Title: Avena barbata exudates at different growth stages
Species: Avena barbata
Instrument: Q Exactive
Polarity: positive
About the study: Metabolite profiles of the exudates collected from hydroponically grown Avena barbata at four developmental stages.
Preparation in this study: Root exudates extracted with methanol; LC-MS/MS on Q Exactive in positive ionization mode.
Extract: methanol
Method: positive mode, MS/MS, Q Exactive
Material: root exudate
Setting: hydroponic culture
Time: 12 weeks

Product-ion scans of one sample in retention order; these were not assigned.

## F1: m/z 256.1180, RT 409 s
> 60.046, 100
> 256.119, 51
> 90.056, 13
> 177.055, 4
> 137.060, 4
> 238.108, 3

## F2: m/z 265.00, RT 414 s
> 241.988, 100
> 223.978, 53
> 256.004, 33

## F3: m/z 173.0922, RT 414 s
> 173.093, 100
> 155.082, 32
> 137.072, 21
> 95.061, 19
> 109.077, 7
> 125.072, 6
> 114.056, 6
> 81.046, 2
> 111.056, 2
> 138.075, 1
> 126.092, 1
> 156.086, 1

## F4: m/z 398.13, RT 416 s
> 59.062, 100
> 90.092, 96
> 309.042, 20
> 72.082, 5

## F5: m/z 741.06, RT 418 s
> 562.892, 100
> 651.977, 53
> 90.092, 48
> 330.921, 17
> 553.890, 15
> 563.888, 11
> 72.082, 6
> 535.884, 5

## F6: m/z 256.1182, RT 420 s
> 60.046, 100
> 256.119, 54
> 90.056, 13
> 177.055, 4
> 137.060, 4
> 238.109, 4

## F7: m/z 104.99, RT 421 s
> 60.082, 100
> 58.066, 58
> 88.077, 27
> 70.066, 7
> 89.085, 5
> 61.085, 5

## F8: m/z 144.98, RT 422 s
> 121.967, 100
> 62.930, 11
> 103.956, 6
> 144.983, 5

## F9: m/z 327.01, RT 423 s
> 98.985, 100
> 174.993, 55
> 251.001, 21
> 327.009, 4

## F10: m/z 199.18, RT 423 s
> 175.986, 100
> 199.181, 38
> 74.097, 36
> 157.975, 34
> 116.973, 16
> 175.964, 14
> 100.077, 12
> 131.996, 11
> 176.990, 5
> 134.997, 4
> 127.955, 4
> 111.118, 4
> 98.976, 4
> 152.970, 4
> 157.952, 4
> 116.986, 4
> 69.071, 3

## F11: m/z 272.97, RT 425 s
> 203.033, 100
> 272.971, 42
> 167.082, 23
> 240.048, 14
> 107.968, 13
> 97.055, 3

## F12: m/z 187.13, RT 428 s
> 187.127, 100
> 88.022, 73
> 104.993, 65
> 83.087, 9
> 142.069, 5
> 105.049, 4
